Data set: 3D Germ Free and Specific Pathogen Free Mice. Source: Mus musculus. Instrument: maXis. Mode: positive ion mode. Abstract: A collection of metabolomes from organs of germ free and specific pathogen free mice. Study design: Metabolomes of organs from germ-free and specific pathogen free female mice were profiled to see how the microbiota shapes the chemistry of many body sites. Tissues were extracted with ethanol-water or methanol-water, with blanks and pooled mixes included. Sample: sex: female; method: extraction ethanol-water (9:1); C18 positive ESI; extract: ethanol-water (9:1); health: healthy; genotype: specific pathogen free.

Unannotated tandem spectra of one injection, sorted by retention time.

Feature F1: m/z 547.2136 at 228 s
strong (>30%): 547.217
medium (5-30%): 123.045 131.054 135.081 137.054 142.943 170.995 172.023 181.050 183.102 203.049 209.029 233.078 240.076 243.101 244.152 267.099 268.085 283.035 283.868 297.063 309.175 309.843 311.093 321.066 333.004 337.105 339.136 363.110 368.097 393.186 412.297 433.172 447.184 469.478 488.120

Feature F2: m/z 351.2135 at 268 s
strong (>30%): 351.212
medium (5-30%): 87.030 102.965 106.062 113.035 114.038 119.065 134.036 142.077 143.062 145.073 148.069 148.089 160.044 160.086 161.055 164.061 176.933 177.004 178.000 181.987 183.053 183.196 185.076 218.030 228.124 245.072 251.068 259.065 285.064 305.064 321.169 333.156 333.199 348.246 349.200

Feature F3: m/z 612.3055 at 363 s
strong (>30%): 189.106 261.142 377.271 423.202 437.204 531.378 612.308
medium (5-30%): 93.067 104.063 139.034 157.064 175.097 193.814 197.086 197.157 199.119 202.100 209.120 221.108 221.149 227.121 228.132 229.136 244.276 245.137 291.286 347.163 366.188 379.851 390.199 423.282 455.197 469.244 487.131 493.235 543.057

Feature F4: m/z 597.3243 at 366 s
strong (>30%): 409.221 597.325
medium (5-30%): 98.108 111.083 125.094 142.948 189.123 195.064 201.088 207.068 207.143 211.095 227.129 231.121 246.144 253.145 268.019 311.135 317.206 332.141 352.839 364.202 365.242 409.291 411.233 413.246 418.316 437.157 437.209 438.220 467.245 495.136 534.996 546.826 595.030 595.352

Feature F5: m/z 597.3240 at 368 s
strong (>30%): 211.091 409.220 595.348 597.323
medium (5-30%): 119.089 124.040 125.098 139.077 143.107 147.079 151.011 177.081 208.963 211.129 227.124 249.207 260.176 266.930 279.155 319.195 330.133 335.158 335.220 336.193 343.135 353.205 382.242 392.839 397.894 401.237 410.216 414.256 415.297 437.219 439.195 467.258

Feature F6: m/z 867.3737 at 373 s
strong (>30%): 453.166 454.171
medium (5-30%): 104.061 124.051 152.851 270.184 301.188 343.131 391.211 411.800 414.462 415.041 425.830 437.195 437.264 438.200 440.229 446.944 449.242 451.271 452.276 453.262 454.350 455.163 455.217 470.896 491.181 511.223 550.122 559.317 563.339 625.328 695.886 714.376 799.720 864.509

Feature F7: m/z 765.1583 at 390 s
strong (>30%): 337.103 451.049 469.054
medium (5-30%): 105.035 107.049 107.084 171.099 184.067 193.119 228.136 238.830 279.202 329.015 331.102 338.107 347.027 384.301 407.090 409.082 425.076 426.217 437.120 445.807 447.092 449.001 450.018 450.970 450.997 451.111 451.152 452.044 467.014 468.557 472.710 493.250 636.062

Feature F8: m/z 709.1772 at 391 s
strong (>30%): 337.104
medium (5-30%): 109.099 115.071 125.094 133.099 139.110 148.038 149.061 153.153 167.103 175.109 189.089 191.145 201.153 231.173 234.184 284.093 297.186 317.079 338.109 338.150 339.108 357.158 378.343 393.159 393.230 395.025 395.064 396.077 399.307 401.479 405.280 412.056 413.226 429.399 511.328

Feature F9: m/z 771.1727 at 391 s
strong (>30%): 337.103 338.106
medium (5-30%): 84.031 138.861 142.949 147.075 149.063 151.109 164.934 176.141 184.955 185.117 192.902 197.044 199.117 210.120 233.050 311.122 337.150 338.234 339.116 340.262 340.926 404.020 416.234 428.185 457.190 457.237 487.264 526.278 530.271 534.316 706.309 717.431 737.229 769.422

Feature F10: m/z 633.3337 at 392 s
strong (>30%): 337.104
medium (5-30%): 80.951 118.835 123.039 125.098 140.045 151.116 161.096 189.087 227.141 287.234 303.151 316.008 318.812 319.239 319.278 321.166 321.206 321.252 323.257 328.774 335.246 357.252 373.233 375.183 387.241 388.134 415.231 424.319 425.237 470.975 483.315 497.923 517.053 543.750 616.237

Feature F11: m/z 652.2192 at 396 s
strong (>30%): 337.105
medium (5-30%): 157.072 157.102 164.923 186.119 202.154 236.137 237.156 241.186 255.135 277.103 277.206 279.155 293.187 308.197 309.213 322.253 325.100 333.174 338.106 339.108 339.243 363.182 367.251 408.206 410.245 438.238 449.116 454.287 479.045 493.250 493.333 575.306 581.296 649.396 650.433

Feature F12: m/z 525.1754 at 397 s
strong (>30%): 525.178
medium (5-30%): 107.090 121.100 127.075 130.073 145.104 159.077 163.101 167.152 169.121 200.139 203.088 210.088 221.147 252.143 258.147 261.110 277.159 279.185 281.118 282.841 283.091 287.119 288.117 291.189 308.302 331.222 333.095 352.181 353.170 373.087 400.153 428.123 441.456 461.292 469.314

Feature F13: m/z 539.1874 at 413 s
strong (>30%): 539.188
medium (5-30%): 89.054 97.076 111.114 134.101 135.012 149.058 164.931 171.115 189.089 211.144 223.179 229.203 234.123 252.137 261.107 261.130 262.899 273.058 277.219 289.157 293.132 297.159 332.228 347.105 367.095 367.201 394.219 402.180 407.139 407.195 429.300 439.346 443.204 459.172 529.319

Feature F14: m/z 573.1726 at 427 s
strong (>30%): 573.172
medium (5-30%): 101.058 109.101 121.027 121.069 133.085 141.093 142.949 150.067 163.075 189.111 207.168 211.138 223.141 233.076 253.145 263.196 277.226 282.834 296.871 315.191 318.180 326.165 349.174 353.186 361.668 366.299 373.125 381.093 396.302 400.257 426.130 445.056 450.267 451.146 507.397

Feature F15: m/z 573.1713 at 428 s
strong (>30%): 573.173
medium (5-30%): 86.015 102.068 149.064 161.093 171.042 233.080 234.081 287.061 292.938 323.017 330.101 339.232 486.965 503.125 515.394
weak (<5%): 131.088 133.087 169.079 230.194 242.280 242.304 251.093 291.239 301.108 301.250 317.159 335.256 344.893 371.177 395.249 437.040 441.531 477.323 525.306 529.328

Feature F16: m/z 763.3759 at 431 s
strong (>30%): 421.230
medium (5-30%): 184.073 321.143 365.134 366.141 372.173 419.276 422.234 423.233
weak (<5%): 95.086 142.955 144.162 157.978 185.073 203.043 229.146 232.141 251.131 270.080 309.182 376.057 377.141 385.115 385.209 397.256 399.239 424.273 460.656 483.134 499.067 513.111 534.219 545.038 646.103 729.431 759.451

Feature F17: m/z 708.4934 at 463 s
strong (>30%): 708.498
medium (5-30%): 115.076 125.101 135.093 137.131 153.092 175.111 197.116 210.163 211.098 222.100 229.083 242.302 245.085 262.020 323.246 332.218 335.228 337.277 365.250 370.232 371.155 377.265 379.314 383.180 384.305 421.298 507.241 517.233 548.078 563.349 609.411 683.115 687.523 704.672 706.367

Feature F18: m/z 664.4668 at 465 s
strong (>30%): 664.469
medium (5-30%): 135.118 203.105 208.125 221.076 228.978 234.123 261.110 289.181 296.125 301.910 315.124 319.220 321.239 323.271 324.244 343.230 345.252 347.112 362.754 363.317 364.969 365.139 366.294 367.292 369.250 393.265 413.181 423.295 452.251 461.493 471.250 484.180 485.821 577.306 630.450

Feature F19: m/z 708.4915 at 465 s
strong (>30%): 300.905 708.493
medium (5-30%): 89.062 107.086 136.072 142.949 151.077 163.149 164.923 181.125 183.102 186.075 219.757 233.123 242.286 267.077 282.129 294.946 298.802 301.116 311.143 313.236 335.217 343.222 345.229 363.205 393.265 393.328 403.133 410.805 423.058 425.023 426.155 427.136 495.371 675.473

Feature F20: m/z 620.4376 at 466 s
strong (>30%): 321.239 620.439
medium (5-30%): 121.100 178.128 183.121 223.135 274.182 295.089 302.369 313.218 315.195 319.222 321.299 322.241 323.144 332.272 333.234 334.300 334.955 335.253 337.106 343.179 343.212 347.249 355.274 380.313 417.305 433.308 435.259 492.049 508.293 523.363 559.426 575.335 612.122 617.255

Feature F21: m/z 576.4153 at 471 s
strong (>30%): 164.934 576.417
medium (5-30%): 105.039 125.098 135.002 135.123 142.946 163.073 188.109 217.192 219.085 254.843 261.065 270.129 285.253 291.223 293.255 302.826 307.259 311.293 315.160 321.979 323.246 341.206 341.256 347.220 350.271 355.301 363.296 372.220 400.217 425.163 427.231 495.982 498.673 543.355

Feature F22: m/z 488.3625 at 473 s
strong (>30%): 488.361
medium (5-30%): 107.966 120.082 123.116 127.113 131.061 140.065 165.084 231.133 241.117 262.132 263.143 293.203 298.218 299.197 309.129 311.191 313.087 315.190 319.035 322.852 336.148 343.167 343.210 356.222 368.764 383.194 403.240 423.241 426.498 428.200 443.287 447.280 458.856 468.349
weak (<5%): 326.905

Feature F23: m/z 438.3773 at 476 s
strong (>30%): 152.993 162.978 180.988 239.152
medium (5-30%): 85.103 88.051 89.007 89.059 107.020 133.088 134.986 140.068 145.960 154.954 158.968 164.925 171.005 181.986 199.003 210.142 214.164 215.107 225.089 231.042 237.046 255.077 299.193 325.209 349.230 359.313 362.273 371.153 384.249 400.149 421.356 423.356

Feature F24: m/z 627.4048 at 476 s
strong (>30%): 325.197 326.202
medium (5-30%): 103.042 107.084 179.065 180.892 181.159 187.104 201.166 213.109 217.162 218.042 223.940 231.172 281.241 283.171 297.227 301.250 301.816 303.140 309.741 315.293 321.290 323.242 343.120 349.226 350.230 351.201 355.183 368.249 395.198 395.368 436.337 490.722 557.048 624.384

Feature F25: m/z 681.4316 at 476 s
strong (>30%): 681.429
medium (5-30%): 142.945 187.153 210.119 224.884 227.125 228.124 229.136 249.163 252.130 268.794 275.197 288.211 319.117 319.262 325.198 335.151 339.924 343.220 347.082 359.282 367.219 367.265 377.262 386.184 409.322 438.745 440.245 445.235 464.271 495.684 507.316 582.474 661.410 662.919 679.418

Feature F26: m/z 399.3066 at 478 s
strong (>30%): 399.306
medium (5-30%): 89.061 91.055 135.171 143.988 147.132 151.111 164.931 179.145 179.915 185.027 205.141 219.167 225.092 233.229 245.231 263.131 271.126 281.251 283.265 296.302 310.080 311.289 321.297 357.145 361.176 379.313 380.320 380.855 387.165 389.932 397.235
weak (<5%): 151.076 389.033

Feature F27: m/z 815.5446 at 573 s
strong (>30%): 184.072 537.388
medium (5-30%): 139.151 175.126 235.130 283.191 285.813 298.963 301.974 303.153 307.073 329.057 329.208 356.034 361.278 369.210 378.271 403.323 414.797 428.170 441.046 486.284 515.316 515.420 535.100 538.395 538.440 539.408 540.992 542.329 554.390 560.538 577.513 608.829 615.568 703.640

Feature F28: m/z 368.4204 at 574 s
strong (>30%): 368.420
medium (5-30%): 91.057 125.097 137.051 147.122 177.975 190.043 215.074 225.076 226.106 267.088 267.260 268.265 270.130 296.184 300.093 302.177 307.257 315.259 324.319 326.396 351.270

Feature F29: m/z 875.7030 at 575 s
strong (>30%): 537.390
medium (5-30%): 117.101 122.853 165.052 177.107 192.046 241.015 245.112 259.162 280.227 301.141 318.249 329.171 329.218 333.078 355.163 356.941 357.148 358.272 361.302 363.214 365.132 385.164 537.477 538.396 538.478 539.407 540.399 552.014 554.529 575.503 579.540 591.187 605.566 700.710 809.380

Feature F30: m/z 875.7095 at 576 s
strong (>30%): 537.394 538.396
medium (5-30%): 157.102 185.189 200.121 225.250 286.950 321.073 324.870 333.246 340.195 354.936 357.145 359.053 359.147 361.126 361.154 361.228 361.269 361.301 362.305 363.220 363.322 365.141 383.202 439.328 456.313 505.102 510.203 515.398 537.467 539.192 539.394 540.426 671.473 873.879
